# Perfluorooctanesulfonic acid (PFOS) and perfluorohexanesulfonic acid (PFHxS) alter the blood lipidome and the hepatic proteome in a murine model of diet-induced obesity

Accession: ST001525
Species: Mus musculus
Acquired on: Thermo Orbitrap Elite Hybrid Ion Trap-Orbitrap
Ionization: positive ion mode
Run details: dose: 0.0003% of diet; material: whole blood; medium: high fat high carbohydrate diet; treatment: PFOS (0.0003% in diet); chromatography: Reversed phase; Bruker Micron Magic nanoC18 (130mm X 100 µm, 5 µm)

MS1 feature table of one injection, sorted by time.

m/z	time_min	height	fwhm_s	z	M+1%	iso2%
841.551	42.26	2.5e3	21	1	44	-
631.352	42.26	2.1e3	21	-	-	-
885.577	42.26	1.5e3	15	-	-	-
587.326	42.26	1.5e3	24	-	-	-
355.361	42.26	1.1e3	83	-	-	-
355.509	42.26	1.1e3	72	-	-	-
929.603	42.26	9.1e2	18	-	-	-
417.039	42.29	7.2e3	16	-	-	-
354.193	42.29	5.1e3	14	-	-	-
775.480	42.29	4.7e3	21	1	45	-
731.453	42.29	4.3e3	21	1	45	-
687.427	42.29	4.2e3	21	-	-	-
819.506	42.29	4.2e3	21	1	45	-
797.525	42.29	4.0e3	18	1	34	-
419.995	42.29	3.8e3	81	-	-	-
753.498	42.29	3.4e3	18	-	-	-
863.532	42.29	2.7e3	21	1	54	-
383.331	42.29	2.7e3	75	-	-	-
461.951	42.29	2.7e3	72	-	-	-
675.378	42.29	2.5e3	18	1	32	-
493.049	42.29	2.5e3	65	-	-	-
709.472	42.29	2.5e3	18	-	-	-
535.968	42.29	2.4e3	70	-	-	-
719.404	42.29	2.1e3	18	-	-	-
354.544	42.29	1.9e3	28	-	-	-
354.662	42.29	1.7e3	43	-	-	-
907.559	42.29	1.6e3	21	-	-	-
404.979	42.29	1.6e3	72	-	-	-
763.431	42.29	1.5e3	21	-	-	-
355.368	42.29	1.5e3	111	-	-	-
355.540	42.29	1.5e3	49	-	-	-
355.563	42.29	1.4e3	39	-	-	-
400.005	42.29	1.4e3	67	-	-	-
355.347	42.29	1.4e3	99	-	-	-
665.445	42.29	1.4e3	18	-	-	-
355.574	42.29	1.3e3	30	-	-	-
355.531	42.29	1.2e3	34	-	-	-
355.600	42.29	1.2e3	70	-	-	-
640.090	42.29	1.2e3	77	-	-	-
641.634	42.29	1.2e3	45	-	-	-
807.457	42.29	1.1e3	13	-	-	-
355.443	42.29	1.0e3	39	-	-	-
354.656	42.29	1.0e3	30	-	-	-
367.336	42.29	9.9e2	77	-	-	-
858.578	42.29	9.1e2	10	-	-	-
624.040	42.34	3.7e3	86	-	-	-
469.116	42.34	1.4e3	21	-	-	-
487.360	42.34	1.3e3	39	-	-	-
699.056	42.34	1.3e3	95	-	-	-
414.057	42.34	1.3e3	66	-	-	-
355.586	42.34	1.1e3	39	-	-	-
354.744	42.34	1.0e3	45	-	-	-
691.459	42.39	2.3e3	22	1	27	-
735.486	42.39	2.0e3	12	-	-	-
355.411	42.39	1.7e3	36	-	-	-
647.433	42.39	1.7e3	25	-	-	-
603.407	42.39	1.7e3	62	-	-	-
779.512	42.39	1.5e3	37	-	-	-
354.610	42.39	1.4e3	85	-	-	-
354.581	42.39	1.4e3	30	-	-	-
354.683	42.39	1.4e3	67	-	-	-
355.448	42.39	1.3e3	21	-	-	-
823.537	42.39	1.1e3	27	-	-	-
538.538	42.39	1.1e3	12	-	-	-
420.031	42.39	9.9e2	79	-	-	-
443.068	42.39	9.6e2	45	-	-	-
354.695	42.44	1.3e3	27	-	-	-
355.558	42.44	1.1e3	76	-	-	-
354.760	42.44	1.1e3	28	-	-	-
1021.237	42.46	4.6e3	131	-	-	-
1023.238	42.46	2.9e3	158	-	-	-
802.180	42.46	1.9e3	74	-	-	-
354.808	42.54	1.9e3	32	-	-	-
554.175	42.61	1.0e4	16	1	32	22
354.749	42.61	1.3e3	15	-	-	-
523.133	42.61	1.0e3	39	-	-	-
1377.332	42.68	9.6e2	29	-	-	-
949.197	42.73	1.0e3	27	-	-	-
855.205	42.81	1.5e4	46	1	77	51
760.200	42.81	7.6e3	41	1	66	45
595.136	42.81	3.6e3	31	1	56	44
1147.325	42.81	3.3e3	113	-	-	-
595.583	42.81	2.1e3	19	-	-	-
985.231	42.81	1.6e3	27	-	-	-
835.219	42.81	1.5e3	31	-	-	-
594.600	42.81	1.4e3	17	-	-	-
825.556	42.81	1.3e3	19	-	-	-
1098.235	42.81	1.0e3	76	1	72	-
1373.336	42.81	9.0e2	102	1	112	-
1185.306	42.88	3.2e4	101	1	108	-
1260.326	42.88	2.4e4	97	1	103	76
543.099	42.88	2.2e4	23	1	37	22
521.117	42.88	1.9e4	69	1	35	22
1077.261	42.88	1.8e4	43	1	87	76
1259.325	42.88	1.8e4	97	-	-	-
765.155	42.88	1.1e4	31	1	61	43
579.104	42.88	1.0e4	74	-	-	-
1151.279	42.88	8.6e3	112	1	98	89
1116.284	42.88	8.6e3	101	-	-	-
639.627	42.88	7.1e3	31	1	51	12
850.250	42.88	6.8e3	109	1	61	49
1225.298	42.88	6.7e3	98	1	119	-
799.181	42.88	6.6e3	83	1	69	44
1072.306	42.88	6.3e3	44	1	97	100
913.192	42.88	5.7e3	94	1	80	64
611.167	42.88	5.1e3	23	1	45	33
1333.344	42.88	4.9e3	49	1	113	-
760.583	42.88	4.5e3	72	-	-	-
669.155	42.88	4.4e3	21	1	39	31
1299.317	42.88	4.3e3	41	1	106	-
908.237	42.88	4.3e3	33	1	72	62
1022.238	42.88	3.8e3	109	-	-	-
734.568	42.88	3.5e3	79	-	-	-
839.174	42.88	2.9e3	43	1	64	53
1146.324	42.88	2.9e3	41	-	-	-
1220.343	42.88	2.8e3	31	1	117	108
639.071	42.88	2.7e3	103	1	44	36
619.097	42.88	2.5e3	26	1	41	-
1149.323	42.88	2.4e3	23	-	-	-
697.058	42.88	2.1e3	92	-	-	-
1295.362	42.88	2.0e3	26	1	110	82
778.229	42.88	1.9e3	77	-	-	-
801.160	42.88	1.8e3	26	1	61	-
685.185	42.88	1.8e3	19	-	-	-
1096.256	42.88	1.6e3	92	1	59	-
988.211	42.88	1.6e3	39	1	62	-
1156.277	42.88	1.5e3	105	-	-	-
1118.282	42.88	1.5e3	49	-	-	-
1024.239	42.88	1.5e3	157	1	53	-
675.378	42.88	1.5e3	67	-	-	-
743.478	42.88	1.4e3	54	2	59	-
631.352	42.88	1.4e3	76	-	-	-
1294.362	42.88	1.4e3	36	-	-	-
1339.339	42.88	1.3e3	98	-	-	-
836.217	42.88	1.3e3	128	-	-	-
576.159	42.88	1.3e3	28	-	-	-
361.032	42.88	1.2e3	26	-	-	-
983.276	42.88	1.2e3	19	-	-	-
719.404	42.88	1.2e3	66	-	-	-
1376.335	42.88	1.2e3	68	-	-	-
787.109	42.88	1.1e3	81	-	-	-
781.529	42.88	1.1e3	23	-	-	-
1129.314	42.88	1.1e3	102	-	-	-
847.537	42.88	1.1e3	17	-	-	-
869.582	42.88	1.0e3	28	-	-	-
1023.215	42.88	1.0e3	125	1	101	98
877.197	42.88	1.0e3	71	-	-	-
705.188	42.88	9.9e2	65	-	-	-
581.084	42.88	9.8e2	24	-	-	-
803.511	42.88	9.6e2	42	-	-	-
582.103	42.88	9.5e2	36	-	-	-
656.121	42.88	9.4e2	122	-	-	-
1321.291	42.88	9.2e2	30	-	-	-
783.185	42.96	4.6e3	89	1	46	-
776.231	42.96	3.5e3	77	-	-	-
449.096	42.96	2.2e3	113	-	-	-
785.145	42.96	1.4e3	54	-	-	-
679.154	42.96	1.2e3	108	-	-	-
875.178	42.96	9.8e2	131	-	-	-
782.568	42.96	9.0e2	67	-	-	-
354.752	43.04	1.0e3	26	-	-	-
581.121	43.04	8.7e2	92	-	-	-
355.488	43.07	1.2e3	9	-	-	-
354.774	43.07	1.1e3	58	-	-	-
354.660	43.07	1.1e3	31	-	-	-
355.476	43.07	1.1e3	35	-	-	-
628.194	43.12	2.7e4	72	1	46	28
354.652	43.12	1.0e3	42	-	-	-
360.067	43.16	2.3e3	51	-	-	-
354.718	43.16	1.3e3	11	-	-	-
354.705	43.16	1.2e3	54	-	-	-
763.518	43.16	1.1e3	31	-	-	-
355.362	43.20	1.2e3	49	-	-	-
390.111	43.20	1.2e3	26	-	-	-
355.553	43.20	1.0e3	19	-	-	-
413.324	43.20	9.1e2	13	-	-	-
709.147	43.23	1.1e4	42	1	52	37
469.081	43.23	1.1e4	25	1	27	18
354.724	43.23	1.3e3	36	-	-	-
807.544	43.23	1.1e3	42	-	-	-
354.640	43.23	1.1e3	70	-	-	-
433.089	43.31	6.0e3	120	-	-	-
754.174	43.31	9.2e2	18	-	-	-
483.132	43.38	4.4e3	51	1	33	25
1155.279	43.38	2.8e3	102	-	-	-
777.231	43.38	1.8e3	79	-	-	-
765.490	43.38	1.1e3	46	-	-	-
781.186	43.46	9.7e3	89	1	64	-
409.115	43.46	1.9e3	39	-	-	-
383.101	43.46	1.4e3	74	-	-	-
569.401	43.46	1.2e3	32	-	-	-
355.499	43.46	1.2e3	62	-	-	-
701.479	43.46	9.6e2	27	-	-	-
353.344	43.53	1.6e4	92	-	-	-
353.267	43.53	1.4e4	17	-	-	-
593.596	43.53	2.5e3	41	1	41	-
370.355	43.53	1.5e3	61	-	-	-
829.527	43.53	9.7e2	21	-	-	-
694.116	43.53	9.3e2	88	-	-	-
355.456	43.53	9.2e2	45	-	-	-
1148.324	43.60	3.0e3	55	-	-	-
603.156	43.60	2.3e3	38	1	38	-
354.337	43.60	1.5e3	32	-	-	-
677.175	43.60	1.3e3	92	-	-	-
753.173	43.60	1.2e3	61	-	-	-
699.057	43.60	1.1e3	147	-	-	-
632.190	43.60	9.9e2	92	-	-	-
1128.314	43.60	9.0e2	100	-	-	-
982.276	43.66	1.8e3	50	-	-	-
453.218	43.66	1.0e3	23	-	-	-
537.534	43.73	1.8e4	46	1	31	6
369.352	43.73	5.0e3	74	-	-	-
527.158	43.73	3.0e3	30	1	37	-
433.065	43.73	1.3e3	28	-	-	-
784.583	43.73	8.8e2	39	-	-	-
385.235	43.76	2.4e3	56	-	-	-
355.426	43.76	1.2e3	45	-	-	-
367.336	43.76	1.1e3	72	-	-	-
354.769	43.76	1.0e3	14	-	-	-
453.140	43.81	2.9e3	16	-	-	-
1150.322	43.81	1.4e3	83	-	-	-
354.635	43.81	9.7e2	60	-	-	-
355.451	43.81	9.4e2	59	-	-	-
372.347	43.84	1.8e3	115	-	-	-
617.116	43.84	9.5e2	14	-	-	-
449.121	43.88	1.0e3	45	-	-	-
619.134	43.92	8.8e2	41	-	-	-
374.102	43.96	3.0e3	50	-	-	-
355.364	43.96	9.8e2	39	-	-	-
354.781	43.96	9.1e2	67	-	-	-
354.616	44.00	9.0e2	48	-	-	-
428.621	44.14	1.0e3	14	-	-	-
354.719	44.14	9.2e2	28	-	-	-
463.130	44.16	5.3e3	27	1	28	17
724.141	44.16	8.9e2	42	-	-	-
429.693	44.16	8.7e2	16	-	-	-
685.185	44.21	3.2e3	10	-	-	-
429.701	44.21	9.3e2	28	-	-	-
687.183	44.24	1.3e3	32	-	-	-
428.519	44.30	9.0e2	26	-	-	-
354.621	44.34	1.1e3	32	-	-	-
355.441	44.34	9.6e2	49	-	-	-
354.640	44.34	9.0e2	64	-	-	-
397.274	44.37	1.8e3	17	-	-	-
363.250	44.43	6.6e3	13	1	18	-
354.805	44.43	1.6e3	48	-	-	-
429.437	44.43	1.3e3	68	-	-	-
355.370	44.43	9.4e2	29	-	-	-
355.374	44.49	1.4e3	21	-	-	-
355.516	44.49	1.2e3	31	-	-	-
354.665	44.52	1.4e3	92	-	-	-
354.659	44.52	1.1e3	17	-	-	-
355.485	44.52	1.0e3	63	-	-	-
354.813	44.52	1.0e3	55	-	-	-
428.548	44.52	9.4e2	61	-	-	-
354.768	44.52	8.9e2	29	-	-	-
354.192	44.54	2.9e3	10	2	36	-
354.678	44.54	1.5e3	29	-	-	-
354.779	44.54	1.0e3	13	-	-	-
355.511	44.54	9.6e2	18	-	-	-
639.145	44.54	9.0e2	17	-	-	-
389.112	44.58	4.9e3	22	1	22	-
649.122	44.58	2.4e3	17	1	45	-
360.066	44.58	2.1e3	28	-	-	-
355.337	44.58	1.4e3	10	-	-	-
355.551	44.58	1.3e3	53	-	-	-
355.534	44.58	1.3e3	45	-	-	-
354.730	44.58	1.2e3	22	-	-	-
355.566	44.58	1.0e3	22	-	-	-
354.647	44.58	9.7e2	10	-	-	-
354.572	44.58	9.2e2	32	-	-	-
428.637	44.58	9.1e2	22	-	-	-
355.350	44.58	8.9e2	30	-	-	-
354.627	44.58	8.9e2	67	-	-	-
354.587	44.58	8.8e2	19	-	-	-
355.458	44.60	1.1e3	59	-	-	-
355.479	44.60	1.1e3	54	-	-	-
428.569	44.60	1.0e3	72	-	-	-
354.702	44.60	9.4e2	25	-	-	-
355.544	44.65	1.2e3	49	-	-	-
355.504	44.65	1.2e3	60	-	-	-
355.599	44.65	1.2e3	28	-	-	-
354.597	44.65	1.2e3	28	-	-	-
355.432	44.65	1.2e3	60	-	-	-
355.447	44.65	1.1e3	29	-	-	-
428.589	44.65	1.0e3	40	-	-	-
354.683	44.65	9.8e2	28	-	-	-
354.708	44.65	9.4e2	41	-	-	-
381.298	44.73	4.7e3	24	1	28	-
537.533	44.78	1.7e4	23	-	-	-
639.628	44.78	2.4e3	25	1	53	-
365.265	44.78	1.6e3	17	-	-	-
429.658	44.78	1.3e3	49	-	-	-
429.507	44.78	1.3e3	25	-	-	-
539.541	44.78	1.3e3	47	-	-	-
428.390	44.78	1.2e3	30	-	-	-
428.517	44.78	1.2e3	54	-	-	-
429.666	44.78	1.1e3	43	-	-	-
367.336	44.78	1.1e3	68	-	-	-
399.038	44.78	9.3e2	84	-	-	-
355.462	44.78	9.0e2	46	-	-	-
428.554	44.78	8.7e2	61	-	-	-
428.461	44.85	9.7e2	30	-	-	-
429.560	44.93	1.5e3	56	-	-	-
429.613	44.93	1.1e3	39	-	-	-
370.085	44.93	9.6e2	26	-	-	-
469.117	45.02	1.8e3	30	1	39	-
858.184	45.16	2.8e3	39	-	-	-
745.191	45.16	1.5e3	27	-	-	-
429.568	45.16	1.3e3	63	-	-	-
428.454	45.16	1.1e3	49	-	-	-
1082.258	45.16	1.1e3	59	-	-	-
450.096	45.16	8.8e2	27	-	-	-
985.232	45.23	1.6e3	50	-	-	-
428.540	45.23	9.9e2	55	-	-	-
678.176	45.23	9.2e2	42	-	-	-
404.979	45.29	1.1e3	102	-	-	-
355.491	45.29	1.1e3	30	-	-	-
366.013	45.29	1.1e3	41	-	-	-
428.713	45.29	1.1e3	50	-	-	-
700.215	45.29	1.1e3	33	-	-	-
834.217	45.29	1.0e3	62	-	-	-
778.210	45.29	9.6e2	27	-	-	-
779.210	45.29	8.9e2	32	-	-	-
787.108	45.29	8.7e2	55	-	-	-
783.165	45.34	1.1e4	29	1	70	52
417.040	45.34	3.8e3	37	-	-	-
1009.362	45.34	2.0e3	33	1	58	-
597.133	45.34	1.9e3	38	-	-	-
1150.322	45.34	1.6e3	27	-	-	-
429.629	45.34	1.5e3	72	-	-	-
631.352	45.34	1.4e3	28	-	-	-
771.076	45.34	1.4e3	20	-	-	-
428.606	45.34	1.2e3	59	-	-	-
429.790	45.34	1.2e3	62	-	-	-
802.180	45.34	1.2e3	31	-	-	-
713.233	45.34	1.1e3	56	-	-	-
428.617	45.34	1.1e3	85	-	-	-
983.276	45.34	1.1e3	72	-	-	-
694.116	45.34	1.1e3	62	-	-	-
1224.341	45.34	9.8e2	52	-	-	-
853.248	45.34	9.0e2	71	-	-	-
628.512	45.39	2.4e3	20	-	-	-
429.653	45.39	1.6e3	13	-	-	-
428.390	45.39	1.5e3	35	-	-	-
358.052	45.39	1.3e3	27	-	-	-
429.592	45.39	1.2e3	50	-	-	-
429.446	45.39	1.2e3	11	-	-	-
355.338	45.39	1.1e3	71	-	-	-
429.473	45.39	1.1e3	50	-	-	-
428.477	45.39	1.1e3	38	-	-	-
429.702	45.42	1.2e3	79	-	-	-
429.693	45.42	1.1e3	38	-	-	-
385.117	45.42	8.7e2	47	-	-	-
427.923	45.50	3.3e3	50	-	-	-
428.630	45.50	2.2e3	36	-	-	-
675.379	45.50	1.6e3	24	-	-	-
767.134	45.50	1.6e3	48	1	49	-
428.509	45.50	1.5e3	33	-	-	-
429.574	45.50	1.3e3	71	-	-	-
428.650	45.50	1.2e3	74	-	-	-
429.752	45.50	1.2e3	13	-	-	-
370.085	45.50	1.1e3	15	-	-	-
430.552	45.50	1.0e3	26	-	-	-
354.704	45.50	1.0e3	40	-	-	-
719.404	45.50	9.6e2	31	-	-	-
543.099	45.56	2.7e4	23	1	35	19
576.159	45.56	1.3e3	42	-	-	-
429.665	45.56	1.2e3	23	-	-	-
513.143	45.56	1.1e3	46	-	-	-
429.745	45.69	9.4e2	19	-	-	-
483.133	46.00	3.4e3	55	-	-	-
428.486	46.00	2.9e3	43	-	-	-
429.597	46.00	2.1e3	14	-	-	-
354.619	46.00	1.7e3	14	-	-	-
354.808	46.00	1.5e3	26	-	-	-
485.129	46.00	1.3e3	19	-	-	-
354.682	46.00	1.3e3	31	-	-	-
429.722	46.00	1.3e3	49	-	-	-
400.379	46.00	9.6e2	31	-	-	-
354.752	46.00	9.1e2	28	-	-	-
404.943	46.00	8.9e2	26	-	-	-
428.542	46.07	2.7e3	75	-	-	-
428.722	46.07	2.3e3	30	-	-	-
428.464	46.07	2.1e3	17	-	-	-
429.448	46.07	1.9e3	59	-	-	-
428.561	46.07	1.7e3	30	-	-	-
429.511	46.07	1.7e3	75	-	-	-
428.405	46.07	1.6e3	41	-	-	-
397.117	46.07	1.6e3	22	-	-	-
354.716	46.07	1.5e3	66	-	-	-
354.659	46.07	1.4e3	58	-	-	-
730.244	46.07	1.1e3	41	-	-	-
522.117	46.14	1.1e4	25	-	-	-
523.114	46.14	7.1e3	34	-	-	-
698.217	46.14	5.4e3	83	-	-	-
914.192	46.14	5.4e3	33	-	-	-
896.226	46.14	5.2e3	21	-	-	-
654.122	46.14	4.5e3	33	-	-	-
1004.283	46.14	3.6e3	21	-	-	-
